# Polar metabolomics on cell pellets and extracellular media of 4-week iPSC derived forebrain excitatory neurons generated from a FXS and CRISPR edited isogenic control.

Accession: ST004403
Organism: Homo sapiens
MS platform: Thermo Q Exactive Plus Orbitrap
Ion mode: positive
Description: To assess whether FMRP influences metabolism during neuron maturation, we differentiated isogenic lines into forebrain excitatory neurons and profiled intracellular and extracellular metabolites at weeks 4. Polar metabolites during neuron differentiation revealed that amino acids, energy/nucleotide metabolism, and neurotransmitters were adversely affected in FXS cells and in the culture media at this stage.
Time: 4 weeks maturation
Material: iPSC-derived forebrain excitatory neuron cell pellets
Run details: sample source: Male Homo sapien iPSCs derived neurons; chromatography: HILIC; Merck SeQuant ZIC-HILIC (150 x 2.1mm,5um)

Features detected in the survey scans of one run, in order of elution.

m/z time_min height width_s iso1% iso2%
748.582 2.12 2.9e5 21 - -
745.593 2.12 2.8e5 16 - -
332.207 2.12 2.7e5 14 - -
244.154 2.12 2.7e5 11 - -
348.238 2.12 2.7e5 11 - -
492.126 2.12 2.5e5 10 - -
796.620 2.12 2.5e5 24 - -
285.170 2.12 2.4e5 18 - -
165.128 2.12 2.4e5 10 - -
221.154 2.12 2.4e5 14 - -
135.117 2.12 2.2e5 20 - -
235.133 2.12 2.0e5 17 - -
81.070 2.12 1.9e5 24 - -
125.060 2.12 1.8e5 24 - -
281.175 2.12 1.7e5 9 - -
183.138 2.12 1.7e5 13 - -
429.207 2.12 1.4e5 10 - -
237.133 2.14 6.2e5 10 - -
272.186 2.14 6.0e5 10 - -
675.543 2.14 5.9e5 13 43 -
205.155 2.14 5.5e5 11 - -
211.133 2.14 5.2e5 16 - -
419.170 2.14 5.0e5 11 - -
300.217 2.14 4.3e5 11 - -
520.510 2.14 3.9e5 11 - -
251.164 2.14 3.6e5 10 - -
71.051 2.14 3.4e5 9 - -
98.985 2.14 3.2e5 16 - -
474.249 2.14 2.8e5 11 - -
309.148 2.14 2.8e5 13 - -
135.081 2.14 2.6e5 17 - -
290.196 2.14 2.1e5 18 - -
215.128 2.14 1.8e5 13 - -
78.175 2.14 1.8e5 11 - -
548.541 2.14 1.8e5 14 - -
378.248 2.14 1.7e5 13 - -
205.122 2.14 1.6e5 14 - -
729.561 2.14 1.4e5 17 - -
755.578 2.16 6.4e5 30 - -
188.128 2.16 5.1e5 11 - -
